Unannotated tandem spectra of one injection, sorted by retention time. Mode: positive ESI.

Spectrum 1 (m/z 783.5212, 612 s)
570.3237 16; 653.3861 26; 681.4119 36; 682.4312 24; 709.4440 15; 710.4515 17; 719.4655 16; 765.4948 19; 781.5071 53; 783.5239 100

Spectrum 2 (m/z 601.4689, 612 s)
135.0834 5; 215.1452 6; 226.9495 8; 243.1645 6; 580.4571 6; 587.4530 6; 598.4717 9; 599.3793 7; 599.4716 7; 601.4675 100

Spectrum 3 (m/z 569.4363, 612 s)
151.0415 7; 163.1125 9; 199.1443 7; 226.9549 10; 239.1616 7; 313.2721 13; 349.8019 7; 566.4739 7; 566.5910 7; 569.4363 100

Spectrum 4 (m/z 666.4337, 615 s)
182.0486 3; 226.9479 4; 331.0964 3; 410.2614 5; 411.2771 3; 454.2551 9; 469.3063 2; 566.2893 6; 599.4178 4; 666.4324 100

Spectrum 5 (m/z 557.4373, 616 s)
161.0650 5; 185.0119 5; 254.8911 4; 261.2183 4; 286.0124 5; 341.6969 5; 466.8947 4; 542.4176 5; 555.3871 5; 557.4389 100

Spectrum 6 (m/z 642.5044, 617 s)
148.1106 5; 177.0676 7; 384.2233 8; 390.2626 6; 396.2619 6; 418.2892 6; 603.9456 6; 639.4270 6; 640.4515 8; 642.5085 100

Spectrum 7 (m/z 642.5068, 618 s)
228.1731 6; 306.1298 6; 320.2569 6; 351.2328 6; 599.4399 8; 639.0172 6; 639.4234 7; 640.4413 6; 640.5074 6; 642.5019 100

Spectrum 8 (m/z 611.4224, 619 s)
171.1164 11; 313.2717 17; 314.2751 15; 357.2256 11; 556.4823 11; 558.4932 14; 608.8948 11; 609.3899 11; 609.4607 17; 611.4237 100

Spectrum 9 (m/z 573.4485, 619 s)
209.1357 8; 220.9346 8; 299.1493 7; 313.2712 11; 341.2703 11; 487.3264 9; 545.4370 8; 567.6380 8; 570.4343 13; 573.4460 100

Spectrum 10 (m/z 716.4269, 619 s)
257.2105 10; 441.2461 26; 519.2894 6; 566.9222 6; 644.4846 7; 713.3616 8; 714.3781 18; 714.5696 7; 714.9225 9; 716.4262 100

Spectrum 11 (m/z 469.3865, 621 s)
226.2827 1; 241.2682 1; 301.2735 1; 441.2509 1; 466.5329 17; 466.8226 1; 467.3239 1; 467.3766 2; 467.5364 7; 469.3865 100

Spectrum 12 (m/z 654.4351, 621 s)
399.2269 10; 640.4160 10; 651.4109 15; 651.4525 22; 652.4056 14; 652.4572 13; 652.5031 14; 652.5765 12; 652.8535 13; 654.4308 100

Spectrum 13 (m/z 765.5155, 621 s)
307.2223 34; 313.2716 40; 489.2446 33; 491.2626 100; 492.2606 27; 519.2904 42; 520.3046 20; 521.3062 39; 589.4800 21; 763.4991 32

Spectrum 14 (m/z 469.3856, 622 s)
99.0593 5; 159.1361 5; 287.9955 6; 329.9678 5; 423.3793 6; 466.4282 7; 466.5341 37; 467.3559 9; 467.5382 28; 469.3879 100

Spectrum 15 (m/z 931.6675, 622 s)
125.0835 7; 279.2173 5; 388.8411 6; 435.7336 5; 451.2413 7; 497.3138 6; 615.3129 6; 661.8129 6; 769.4923 10; 931.6672 100

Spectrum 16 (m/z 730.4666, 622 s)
129.0591 5; 350.3049 5; 409.2154 5; 454.2513 18; 455.2690 8; 572.5244 5; 687.4477 6; 727.4913 8; 727.5593 5; 730.4662 100

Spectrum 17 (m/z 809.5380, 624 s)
313.2715 6; 373.1116 6; 497.3069 16; 569.3256 7; 721.4493 19; 722.4460 10; 791.5261 7; 807.5205 24; 808.0153 4; 809.5399 100

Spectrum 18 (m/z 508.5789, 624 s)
116.0719 4; 142.9416 4; 214.7951 4; 256.2695 3; 284.2993 7; 285.2929 4; 352.7789 4; 358.3144 4; 506.5607 6; 508.5801 100

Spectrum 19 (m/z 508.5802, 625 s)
214.2611 4; 226.9501 4; 256.2995 4; 278.1800 4; 284.2924 9; 303.9045 4; 313.1934 4; 441.2840 4; 505.3825 5; 508.5773 100

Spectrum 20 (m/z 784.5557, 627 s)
231.2040 10; 259.2059 20; 285.2421 15; 333.2431 12; 519.2902 12; 561.4516 39; 562.4542 18; 645.4670 10; 747.4253 13; 784.5521 100

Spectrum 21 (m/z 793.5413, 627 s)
239.2377 6; 309.2397 5; 497.3071 18; 498.3073 8; 537.3029 15; 538.3083 5; 791.4409 18; 791.5305 12; 791.9374 19; 793.5390 100

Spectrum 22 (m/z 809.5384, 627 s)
497.3051 36; 680.4361 14; 681.4184 86; 682.4200 31; 721.4387 32; 722.4598 18; 745.4824 14; 806.5337 23; 807.5190 65; 809.5349 100

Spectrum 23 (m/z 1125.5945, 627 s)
463.2885 4; 562.2856 9; 563.1649 4; 563.3014 100; 564.3009 48; 565.1330 4; 565.3115 10; 725.9179 4; 845.5060 5; 897.9523 4

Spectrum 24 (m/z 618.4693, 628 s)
100.0800 13; 315.1870 9; 320.2554 11; 420.3356 9; 615.4628 19; 616.2642 9; 616.3920 16; 616.4653 14; 616.5945 11; 618.4706 100

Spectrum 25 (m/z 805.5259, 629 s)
243.0833 11; 301.0873 10; 497.3027 21; 569.3292 19; 681.4137 100; 682.4208 31; 721.4393 11; 769.9299 12; 770.4229 10; 805.5184 24

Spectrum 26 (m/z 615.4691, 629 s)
321.2511 19; 391.3106 33; 465.2190 19; 502.2590 19; 546.3834 19; 611.9313 52; 612.4296 30; 612.5109 19; 613.4655 36; 615.4712 100

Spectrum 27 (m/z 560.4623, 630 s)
433.2028 13; 435.2520 26; 447.2149 11; 448.2246 12; 461.2371 14; 534.2604 18; 535.2690 34; 535.3032 34; 536.3107 20; 560.4622 100

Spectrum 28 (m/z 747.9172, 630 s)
467.2589 11; 585.4420 8; 709.3793 56; 710.3906 30; 711.3831 22; 739.7128 8; 744.4949 8; 745.4860 100; 745.7860 9; 747.9135 55

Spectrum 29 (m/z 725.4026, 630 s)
311.2669 12; 587.2762 12; 669.8297 12; 721.4547 15; 721.5291 19; 722.4687 12; 722.5259 25; 723.3942 15; 723.5328 13; 725.4018 100

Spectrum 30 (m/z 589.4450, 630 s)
261.2219 20; 313.2738 14; 314.2903 14; 393.2215 14; 586.2831 25; 586.3762 23; 586.4517 26; 587.3688 17; 587.4181 18; 589.4403 100

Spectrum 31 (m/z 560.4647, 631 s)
433.2010 6; 435.2539 5; 447.2203 5; 461.2365 6; 535.2762 7; 535.2876 5; 535.2996 6; 543.4395 5; 558.4482 5; 560.4656 100

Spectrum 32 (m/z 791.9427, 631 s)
158.9655 15; 185.1441 16; 239.2419 15; 261.2188 23; 497.3113 18; 543.2950 17; 788.4761 16; 789.0291 15; 789.5067 65; 791.9509 100

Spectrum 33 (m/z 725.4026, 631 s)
183.0681 10; 311.2555 15; 440.2114 10; 685.4520 13; 686.4590 9; 721.5156 13; 722.5212 15; 723.5067 12; 723.5930 10; 725.4040 100

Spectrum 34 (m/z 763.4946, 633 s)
216.9298 6; 479.2662 6; 497.3043 11; 627.4833 6; 726.3889 7; 760.5565 7; 761.4644 7; 761.5070 10; 761.5566 13; 763.4952 100

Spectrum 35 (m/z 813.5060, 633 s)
497.3096 61; 681.4199 25; 682.4172 23; 683.4291 19; 745.4827 32; 746.5001 26; 747.9235 22; 751.4922 18; 810.5428 18; 813.5100 100

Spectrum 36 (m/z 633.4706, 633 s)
155.0724 15; 189.1090 10; 226.9512 23; 362.9248 22; 430.9172 20; 566.4755 13; 630.3290 13; 631.2731 13; 631.4515 20; 633.4714 100

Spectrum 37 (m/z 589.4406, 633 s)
142.9369 12; 164.9224 15; 586.2891 19; 586.6620 15; 586.8503 15; 587.3203 14; 587.3770 13; 587.4607 35; 587.5355 14; 589.4427 100

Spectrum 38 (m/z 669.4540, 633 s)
285.2423 13; 391.2310 10; 430.0975 10; 441.2457 29; 469.2738 25; 470.2807 19; 535.3448 10; 667.4360 9; 667.5129 10; 669.4556 100

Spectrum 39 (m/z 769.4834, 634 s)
491.2668 35; 492.2567 8; 493.2727 17; 519.2956 15; 520.3013 13; 703.8930 9; 765.5139 23; 766.5111 20; 767.5198 15; 769.4850 100

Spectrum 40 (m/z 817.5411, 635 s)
497.3037 23; 519.2885 26; 751.4991 18; 813.4620 32; 813.9567 52; 814.4502 17; 814.5150 23; 815.0643 16; 815.5300 56; 817.5413 100

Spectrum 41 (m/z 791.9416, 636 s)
226.9558 13; 239.1273 11; 261.2374 12; 313.2737 16; 497.3075 12; 498.3158 12; 788.4844 12; 789.5160 27; 789.5757 15; 791.9525 100

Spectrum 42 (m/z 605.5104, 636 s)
113.0996 7; 164.9246 8; 193.0787 6; 325.2120 7; 362.9324 6; 535.2745 7; 602.4616 7; 603.4053 19; 603.4772 12; 605.5062 100

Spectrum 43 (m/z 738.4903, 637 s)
142.9391 4; 151.1197 2; 177.0552 3; 482.2878 13; 703.3799 3; 734.4812 5; 736.4218 3; 736.5186 2; 736.9208 7; 738.4915 100

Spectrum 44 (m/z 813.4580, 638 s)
142.0600 11; 226.9450 15; 497.2933 11; 681.4172 13; 721.4572 12; 745.4788 17; 809.5151 17; 810.5486 25; 811.5148 20; 813.4553 100

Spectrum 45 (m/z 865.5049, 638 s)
422.2656 14; 733.4882 20; 797.5208 100; 798.5245 27; 799.5297 22; 802.5458 13; 835.4537 14; 861.5619 21; 863.6584 13; 865.4930 14

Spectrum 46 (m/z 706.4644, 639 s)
340.2826 8; 454.2629 9; 455.2663 5; 703.3942 31; 703.8939 16; 704.4021 21; 704.5966 6; 704.7941 6; 704.9030 12; 706.4642 100

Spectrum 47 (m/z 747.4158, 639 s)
467.2559 10; 495.2906 19; 587.4822 9; 709.3795 80; 710.3853 32; 711.3785 13; 732.5137 9; 743.5004 9; 745.4827 52; 747.4176 100

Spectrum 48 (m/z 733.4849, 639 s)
177.0588 10; 382.2050 11; 455.2589 13; 457.2624 10; 469.2818 13; 519.2893 10; 729.5112 12; 730.4533 12; 731.4496 17; 733.4887 100

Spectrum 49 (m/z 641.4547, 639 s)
263.2553 10; 282.9041 10; 313.2748 12; 335.2342 12; 399.3544 10; 582.3805 12; 637.3627 11; 638.5427 11; 639.4680 11; 641.4565 100

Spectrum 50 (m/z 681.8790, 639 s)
109.1013 17; 146.1263 17; 391.3092 18; 428.2746 29; 459.7916 18; 618.4710 25; 678.7959 21; 679.4440 23; 679.5018 20; 681.8743 100

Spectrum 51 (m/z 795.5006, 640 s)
313.2750 9; 491.2632 17; 545.3076 15; 791.4359 11; 791.5263 9; 791.9401 16; 792.4521 14; 792.5305 19; 793.5320 17; 795.5000 100

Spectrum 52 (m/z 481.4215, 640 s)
153.8057 3; 196.0409 3; 205.9929 2; 206.0414 5; 227.1217 3; 411.2100 3; 441.3011 4; 462.4497 3; 479.5036 3; 481.4221 100

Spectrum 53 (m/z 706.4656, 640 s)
227.9586 9; 439.7053 7; 454.2574 12; 637.4276 9; 702.5682 6; 703.3930 30; 703.8901 32; 704.3893 30; 704.8908 13; 706.4668 100

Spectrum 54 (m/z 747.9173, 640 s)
491.2663 10; 495.2918 10; 587.4527 10; 681.8879 15; 709.3806 63; 710.3810 46; 711.3760 19; 745.4835 50; 745.5560 10; 747.9173 100

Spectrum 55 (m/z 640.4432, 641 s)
133.0943 6; 229.0364 6; 359.2601 7; 611.4078 6; 637.3428 28; 637.8482 14; 638.4149 6; 638.4531 16; 638.8152 7; 640.4440 100

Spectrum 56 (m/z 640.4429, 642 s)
228.0204 12; 506.3098 9; 521.7354 8; 545.3318 7; 619.4951 8; 637.3444 25; 637.4705 8; 638.3549 16; 638.4927 12; 640.4445 100

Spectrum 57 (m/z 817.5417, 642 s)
342.2154 21; 481.4211 22; 497.3064 53; 522.5908 21; 747.5041 39; 813.4445 40; 813.9578 69; 814.4666 46; 815.5251 75; 817.5403 100

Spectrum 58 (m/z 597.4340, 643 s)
162.0995 6; 519.4283 7; 521.1443 7; 594.3182 7; 594.4695 16; 595.3159 8; 595.4295 18; 595.4866 11; 595.5234 9; 597.4306 100

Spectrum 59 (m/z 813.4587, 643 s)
497.3107 14; 562.2961 13; 682.4163 14; 745.4797 27; 746.4809 13; 809.5250 18; 809.5734 28; 810.5452 20; 811.5446 32; 813.4539 100

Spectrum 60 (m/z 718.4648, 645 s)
454.2565 10; 560.4384 3; 656.2974 4; 714.4048 7; 714.9169 15; 715.4105 4; 715.9108 5; 716.4028 4; 716.5038 6; 718.4624 100

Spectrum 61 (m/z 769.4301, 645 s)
226.9477 9; 277.2188 11; 313.2755 34; 335.2620 10; 491.2662 12; 607.4914 13; 757.5264 14; 766.5175 12; 767.5035 21; 769.4269 100

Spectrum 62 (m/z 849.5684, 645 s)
375.2473 16; 543.2863 14; 544.2922 13; 797.5120 15; 813.4518 14; 813.9464 12; 845.5214 24; 846.5175 37; 847.5367 25; 849.5679 100

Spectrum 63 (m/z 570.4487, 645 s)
103.0505 5; 199.1490 4; 245.1790 4; 251.2023 4; 317.2039 5; 371.1686 4; 537.3347 4; 568.4389 5; 568.5340 4; 570.4487 100

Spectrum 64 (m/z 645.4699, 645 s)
123.1143 11; 146.9839 11; 221.1977 10; 333.2044 44; 568.4348 21; 637.8771 11; 641.4333 10; 642.4670 18; 643.5075 17; 645.4697 100

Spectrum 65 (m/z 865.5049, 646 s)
299.0705 4; 335.2613 6; 519.2921 25; 520.2981 9; 521.3083 4; 797.5178 100; 798.5186 48; 799.5217 21; 819.4830 5; 863.5099 4

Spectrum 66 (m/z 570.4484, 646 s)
117.0819 8; 119.0846 8; 147.1169 8; 158.9653 15; 248.1021 8; 294.9508 8; 464.5285 8; 514.1449 8; 528.8710 8; 570.4509 100

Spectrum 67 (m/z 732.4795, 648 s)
158.9630 1; 177.0596 2; 238.1226 1; 285.2417 1; 454.2591 4; 455.2561 2; 639.4023 1; 703.3895 2; 730.5615 2; 732.4811 100

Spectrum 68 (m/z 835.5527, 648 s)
497.3081 33; 625.3551 76; 626.3582 45; 665.3889 22; 707.4171 28; 709.4506 23; 710.4513 17; 789.5172 26; 833.5403 82; 835.5549 100

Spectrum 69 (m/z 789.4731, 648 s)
335.2571 8; 467.2604 7; 495.2922 15; 507.2585 8; 613.4830 10; 721.4865 100; 722.4916 51; 723.4951 19; 724.4991 6; 743.4755 9

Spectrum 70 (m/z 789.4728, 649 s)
161.1310 9; 335.2576 12; 441.2458 10; 467.2607 15; 468.2619 11; 495.2930 11; 535.2921 9; 721.4867 100; 722.4850 35; 723.4940 15

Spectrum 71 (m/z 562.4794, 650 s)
226.9537 4; 283.0797 4; 287.1449 4; 362.9254 6; 447.2113 6; 535.2977 5; 559.3955 6; 560.3803 9; 560.4603 10; 562.4814 100

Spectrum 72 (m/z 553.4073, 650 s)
216.9184 9; 278.2852 14; 534.4870 16; 535.4893 10; 536.4842 9; 550.4415 15; 550.6251 17; 551.5337 10; 551.6046 16; 553.4061 100

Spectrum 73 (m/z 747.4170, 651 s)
494.5994 11; 681.3825 9; 709.3821 58; 710.3862 19; 711.3757 12; 744.5238 11; 744.8273 18; 745.4854 37; 745.8282 12; 747.4146 100

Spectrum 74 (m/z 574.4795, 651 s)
203.1835 6; 291.2778 7; 412.3256 7; 419.8892 7; 472.3733 7; 505.4543 7; 571.4385 7; 572.3633 7; 572.4605 8; 574.4769 100

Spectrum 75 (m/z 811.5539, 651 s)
373.1150 19; 374.1122 13; 385.1824 13; 569.3394 15; 584.3467 12; 745.4813 23; 747.9258 13; 793.5693 15; 809.5322 42; 811.5531 100

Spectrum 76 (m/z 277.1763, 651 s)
107.0860 12; 126.9289 11; 163.0872 7; 235.1405 8; 258.1813 8; 275.1308 20; 277.1778 100

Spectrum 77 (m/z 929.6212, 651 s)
239.0910 15; 519.2889 13; 721.4918 16; 722.4953 18; 797.5141 100; 798.5146 36; 799.5110 14; 908.5546 13; 927.7764 17; 929.6191 29

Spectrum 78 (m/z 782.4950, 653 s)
454.2484 10; 455.2407 9; 469.2717 11; 617.5259 11; 716.4478 10; 747.4168 10; 747.9183 19; 780.4288 26; 780.5083 13; 782.4985 100

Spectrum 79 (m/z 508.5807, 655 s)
89.1069 4; 185.0066 5; 226.9592 8; 248.1491 4; 256.2736 4; 268.3019 4; 284.3342 5; 325.8589 4; 347.6760 5; 508.5808 100

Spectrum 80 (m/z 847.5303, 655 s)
133.1036 4; 243.0937 4; 543.2966 11; 544.2940 9; 545.3079 17; 546.3160 6; 813.9766 4; 843.5485 3; 845.5110 3; 847.5352 100

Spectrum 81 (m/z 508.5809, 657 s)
113.1337 4; 132.9866 3; 168.0993 4; 254.2848 4; 361.0927 4; 372.8240 4; 444.3593 4; 505.2751 6; 506.6092 4; 508.5800 100

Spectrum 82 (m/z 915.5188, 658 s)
347.2004 11; 543.2922 18; 544.2923 12; 545.3156 20; 847.5291 100; 848.5352 46; 849.5337 21; 869.5021 15; 913.7064 17; 915.5132 12

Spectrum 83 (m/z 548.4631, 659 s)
280.1963 10; 364.7331 7; 373.7589 7; 508.5469 7; 530.4590 8; 531.8099 7; 545.3907 10; 545.4426 8; 546.3938 8; 548.4620 100

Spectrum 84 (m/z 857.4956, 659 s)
226.9473 9; 537.2505 11; 625.3019 29; 721.4862 9; 789.5131 100; 790.5135 51; 791.5170 20; 792.5255 9; 854.6506 14; 855.6238 9

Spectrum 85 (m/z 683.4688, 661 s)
169.1602 4; 185.0464 3; 427.2333 10; 428.2278 4; 497.3099 5; 498.3004 3; 548.4667 8; 681.3778 32; 681.8815 25; 683.4706 100

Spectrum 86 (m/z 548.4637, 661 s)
191.0765 6; 196.1472 6; 260.7236 7; 279.1899 6; 298.3380 5; 305.2740 7; 445.3754 6; 522.1780 6; 545.4099 12; 548.4642 100

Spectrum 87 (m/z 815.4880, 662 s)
285.2433 6; 469.2759 15; 470.2750 6; 519.2953 6; 682.4188 6; 747.5021 100; 748.5031 55; 749.5060 19; 769.4789 9; 813.4675 6

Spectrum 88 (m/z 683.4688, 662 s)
166.0847 11; 178.0561 11; 194.0952 11; 244.0837 12; 251.1239 10; 427.2330 31; 497.3092 19; 681.3768 100; 681.8781 79; 683.4707 88

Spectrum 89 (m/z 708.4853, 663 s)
177.0536 10; 193.1176 10; 204.0836 10; 285.2502 14; 321.2441 11; 452.2753 13; 480.2960 12; 705.9017 11; 706.4735 15; 708.4800 100

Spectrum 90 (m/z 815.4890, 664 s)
179.1440 9; 285.2426 16; 469.2812 44; 519.2907 8; 559.2838 10; 747.5001 100; 748.5038 63; 749.5073 18; 750.5554 9; 769.4716 12

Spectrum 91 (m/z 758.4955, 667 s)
132.0952 6; 454.2514 18; 477.2040 5; 726.9172 6; 754.5067 6; 754.9547 6; 755.5266 9; 755.5749 9; 756.5209 12; 758.4986 100

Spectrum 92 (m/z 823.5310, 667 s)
152.0632 10; 337.2742 15; 471.1970 10; 521.3082 37; 521.3546 9; 544.2990 13; 791.4415 15; 791.9418 13; 821.5628 21; 823.5321 100

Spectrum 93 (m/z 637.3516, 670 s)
125.1056 11; 226.9510 16; 386.2429 12; 617.4537 28; 618.4563 12; 619.5803 11; 622.5496 18; 633.4716 18; 635.4581 38; 637.3428 100

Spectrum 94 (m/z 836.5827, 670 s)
313.2746 36; 314.2690 23; 495.2823 17; 543.3174 17; 613.4780 20; 614.4816 14; 771.4883 16; 773.5111 81; 795.5073 16; 836.5806 100

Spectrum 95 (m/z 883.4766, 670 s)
184.8901 5; 273.1857 4; 469.2773 8; 470.2816 6; 519.2910 9; 520.2984 5; 747.5010 100; 748.5051 49; 749.5047 9; 880.5840 6

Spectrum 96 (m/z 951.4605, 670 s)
465.6743 9; 509.2640 14; 747.5023 100; 748.5016 40; 749.5030 20; 815.4875 10; 905.4572 21; 906.4589 13; 947.5634 11; 949.6158 12

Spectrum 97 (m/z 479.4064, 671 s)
204.0640 7; 236.2375 7; 315.0816 6; 360.1859 5; 422.4586 6; 441.3356 6; 461.3687 6; 471.9064 6; 477.3406 12; 479.4060 100

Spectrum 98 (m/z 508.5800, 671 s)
103.0063 3; 228.1463 3; 270.2086 3; 355.1870 3; 462.9818 3; 469.3244 3; 492.4772 3; 506.4532 13; 506.5628 4; 508.5820 100

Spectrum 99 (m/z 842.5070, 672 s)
495.2859 12; 496.3141 6; 519.2870 8; 773.5193 100; 774.5192 66; 775.5299 18; 776.5445 9; 795.4926 8; 795.5333 7; 796.5043 7

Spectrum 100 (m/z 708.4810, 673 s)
454.2542 3; 455.2619 1; 708.4817 100

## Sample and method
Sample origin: Cyanobacteria
MS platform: maXis
Preparation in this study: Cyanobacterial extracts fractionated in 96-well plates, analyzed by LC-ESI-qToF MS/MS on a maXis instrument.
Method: LC-ESI-qToF MS/MS, maXis
Title: Cyanobacteria
